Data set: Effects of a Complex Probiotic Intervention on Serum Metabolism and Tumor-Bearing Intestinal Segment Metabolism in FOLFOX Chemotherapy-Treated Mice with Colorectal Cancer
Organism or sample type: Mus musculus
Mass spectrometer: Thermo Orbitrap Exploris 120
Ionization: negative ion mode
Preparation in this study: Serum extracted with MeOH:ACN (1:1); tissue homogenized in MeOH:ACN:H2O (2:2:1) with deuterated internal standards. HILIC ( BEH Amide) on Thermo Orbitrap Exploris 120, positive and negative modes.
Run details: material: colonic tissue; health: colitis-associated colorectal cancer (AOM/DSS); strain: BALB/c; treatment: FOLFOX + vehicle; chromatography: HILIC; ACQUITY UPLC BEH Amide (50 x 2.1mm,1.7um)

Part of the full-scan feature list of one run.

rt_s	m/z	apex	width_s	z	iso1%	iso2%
204	974.888	8.5e4	3	-	-	-
204	722.458	8.4e4	11	-	-	-
204	654.890	6.2e4	4	-	-	-
204	586.972	5.6e5	12	-	-	-
204	565.966	5.1e5	12	-	-	-
204	577.946	3.6e5	10	-	-	-
204	569.932	3.6e5	11	2	35	-
204	668.975	3.5e5	10	-	-	-
204	720.949	3.2e5	13	1	73	26
204	142.995	2.5e5	12	-	-	-
204	220.118	2.3e5	3	-	-	-
204	733.937	1.9e5	8	2	60	-
204	131.046	1.5e5	3	-	-	-
204	100.985	1.5e5	16	-	-	-
204	774.939	1.4e5	5	-	-	-
204	908.913	1.4e5	12	1	71	-
204	607.469	1.2e5	10	-	-	-
204	505.471	1.1e5	11	-	-	-
204	618.920	1.1e5	9	-	-	-
204	601.906	1.1e5	7	-	-	-
204	822.978	1.1e5	13	-	-	-
204	724.914	1.0e5	6	-	-	-
204	815.942	9.5e4	8	-	-	-
204	904.979	9.2e4	12	-	-	-
204	798.900	8.9e4	6	-	-	-
204	966.956	8.3e4	11	-	-	-
204	706.403	8.1e4	8	-	-	-
204	577.918	8.1e4	10	-	-	-
204	182.012	7.6e4	7	-	-	-
204	144.975	7.5e4	12	-	-	-
204	664.905	7.5e4	5	-	-	-
204	652.926	7.3e4	7	-	-	-
204	499.909	7.2e4	5	-	-	-
204	802.895	6.8e4	11	-	-	-
204	856.943	6.4e4	5	-	-	-
205	633.033	8.5e5	13	1	17	-
205	545.970	6.1e5	12	-	-	-
205	696.987	6.1e5	13	1	30	-
205	639.953	5.7e5	11	-	-	-
205	627.973	4.4e5	11	2	39	-
205	606.968	4.2e5	12	-	-	-
205	504.969	4.1e5	11	-	-	-
205	524.965	4.0e5	11	2	34	-
205	844.961	3.9e5	12	1	20	-
205	786.919	3.8e5	12	1	25	-
205	821.000	3.6e5	13	1	22	-
205	618.949	3.3e5	11	-	-	-
205	651.935	3.3e5	11	-	-	-
205	692.936	2.7e5	8	-	-	-
205	926.964	2.5e5	12	-	-	-
205	868.923	2.4e5	12	-	-	-
205	884.953	2.3e5	11	1	33	-
205	709.976	1.9e5	11	2	43	-
205	903.003	1.7e5	13	-	-	-
205	566.468	1.7e5	11	-	-	-
205	950.926	1.7e5	9	-	-	-
205	587.473	1.6e5	11	-	-	-
205	860.992	1.3e5	11	-	-	-
205	803.958	1.3e5	11	-	-	-
205	611.435	1.2e5	10	-	-	-
205	740.974	1.2e5	14	-	-	-
205	641.440	1.2e5	12	-	-	-
205	600.439	1.1e5	9	-	-	-
205	757.898	1.1e5	7	-	-	-
205	648.472	1.0e5	10	-	-	-
205	746.909	9.4e4	7	2	81	-
205	682.442	9.3e4	10	-	-	-
205	623.415	8.7e4	7	-	-	-
205	369.979	8.3e4	13	-	-	-
205	765.922	8.2e4	5	-	-	-
205	734.927	8.2e4	9	2	101	-
205	529.432	8.1e4	6	-	-	-
205	693.927	7.8e4	11	-	-	-
205	673.025	7.6e4	9	-	-	-
205	846.941	6.5e4	10	-	-	-
206	738.997	8.7e5	13	1	18	-
206	762.958	6.6e5	12	1	20	-
206	591.023	6.4e5	13	1	17	-
206	594.988	3.0e5	9	-	-	-
206	778.990	2.9e5	13	1	22	-
206	553.986	2.6e5	11	2	34	-
206	546.472	1.9e5	9	-	-	-
206	594.959	1.6e5	9	-	-	-
206	675.895	1.4e5	9	-	-	-
206	626.936	1.3e5	9	-	-	-
206	116.972	1.2e5	23	-	-	-
206	669.476	1.2e5	11	-	-	-
206	595.490	1.0e5	9	-	-	-
206	693.437	1.0e5	7	-	-	-
206	676.961	1.0e5	9	-	-	-
206	629.460	9.0e4	9	-	-	-
206	635.990	9.0e4	9	-	-	-
206	655.957	8.9e4	10	-	-	-
206	616.495	8.5e4	11	2	111	-
206	73.000	8.1e4	11	-	-	-
206	657.495	7.7e4	6	-	-	-
206	649.458	6.6e4	7	-	-	-
206	101.980	4.5e5	19	-	-	-
206	249.996	3.2e5	4	-	-	-
206	548.927	2.1e5	8	-	-	-
206	517.451	1.1e5	10	2	98	-
206	576.972	9.9e4	14	-	-	-
206	667.937	7.5e4	7	-	-	-
206	788.900	7.3e4	5	-	-	-
207	516.950	8.9e5	12	1	12	-
207	434.947	4.6e5	14	-	-	-
207	540.911	2.5e5	7	-	-	-
207	352.944	2.5e5	11	-	-	-
207	475.948	1.8e5	10	-	-	-
207	744.909	1.7e5	12	-	-	-
207	145.970	1.6e5	12	-	-	-
207	662.906	1.6e5	11	-	-	-
207	716.897	1.1e5	11	-	-	-
207	579.435	9.5e4	7	-	-	-
207	575.492	8.9e4	13	-	-	-
207	670.461	8.6e4	8	-	-	-
207	664.417	7.6e4	7	-	-	-
207	624.402	7.4e4	8	-	-	-
207	775.928	7.2e4	7	-	-	-
207	588.458	7.0e4	8	-	-	-
207	836.976	6.4e4	10	-	-	-
208	411.989	3.0e5	15	-	-	-
208	535.956	1.4e5	12	-	-	-
208	565.938	1.3e5	9	-	-	-
208	694.423	1.2e5	8	-	-	-
208	653.422	1.2e5	9	-	-	-
208	524.937	1.1e5	15	-	-	-
208	665.401	9.8e4	6	-	-	-
208	126.904	9.5e4	41	-	-	-
208	659.921	9.4e4	8	-	-	-
208	585.934	9.4e4	9	-	-	-
208	532.954	9.0e4	9	-	-	-
208	638.889	8.4e4	9	-	-	-
208	612.420	8.3e4	8	-	-	-
208	630.901	8.3e4	12	-	-	-
208	309.039	8.0e4	3	-	-	-
208	700.921	6.9e4	7	-	-	-
208	573.954	1.3e5	9	-	-	-
208	647.941	1.1e5	11	-	-	-
208	620.436	9.6e4	7	-	-	-
208	764.935	9.4e4	11	-	-	-
208	536.918	8.0e4	6	-	-	-
208	559.439	7.1e4	8	-	-	-
208	232.093	7.1e4	3	-	-	-
209	225.994	1.2e5	20	-	-	-
209	654.919	1.1e5	12	-	-	-
209	550.947	1.0e5	12	-	-	-
209	544.934	9.9e4	10	-	-	-
209	617.958	8.2e4	12	-	-	-
209	661.438	7.8e4	5	-	-	-
209	720.890	7.7e4	8	-	-	-
210	590.966	4.6e5	14	-	-	-
210	472.002	3.2e5	14	-	-	-
210	672.969	3.1e5	12	1	20	-
210	429.992	2.7e5	14	-	-	-
210	495.964	2.7e5	13	-	-	-
210	630.958	2.3e5	12	-	-	-
210	200.053	2.1e5	12	-	-	-
210	511.994	1.9e5	12	-	-	-
210	799.005	1.2e5	11	-	-	-
210	161.056	1.1e5	3	-	-	-
210	305.044	1.1e5	14	-	-	-
210	610.966	8.9e4	8	-	-	-
210	632.952	8.3e4	10	-	-	-
210	593.998	7.8e4	7	-	-	-
210	794.965	7.4e4	7	-	-	-
210	604.995	7.3e4	7	-	-	-
210	818.924	6.5e4	8	-	-	-
210	714.956	6.3e4	4	-	-	-
210	389.999	4.3e5	16	-	-	-
210	508.963	4.2e5	15	1	13	10
210	577.968	2.5e5	10	-	-	-
210	485.001	2.2e5	16	-	-	-
210	717.003	1.6e5	12	1	37	-
210	611.039	1.6e5	10	-	-	-
210	650.977	1.3e5	13	1	32	-
210	712.963	1.2e5	8	-	-	-
210	659.972	1.1e5	10	-	-	-
210	778.935	1.0e5	12	-	-	-
210	627.016	9.4e4	12	-	-	-
210	814.982	9.0e4	10	-	-	-
210	606.996	7.0e4	11	-	-	-
210	241.046	6.9e4	31	-	-	-
211	360.988	2.5e5	21	-	-	-
211	466.952	2.2e5	14	-	-	-
211	413.960	2.2e5	14	-	-	-
211	635.001	1.6e5	13	1	63	-
211	528.965	1.3e5	13	-	-	-
211	674.944	6.7e4	12	-	-	-
212	150.030	6.4e5	4	-	-	-
212	426.960	3.5e5	16	-	-	-
212	194.905	3.0e5	17	-	-	-
212	548.955	2.6e5	15	-	-	-
212	105.037	2.0e5	4	-	-	-
212	331.958	1.9e5	12	-	-	-
212	384.950	1.7e5	13	-	-	-
212	453.953	1.3e5	12	-	-	-
212	302.947	1.2e5	17	-	-	-
212	532.926	1.2e5	12	-	-	-
212	220.944	1.0e5	21	-	-	-
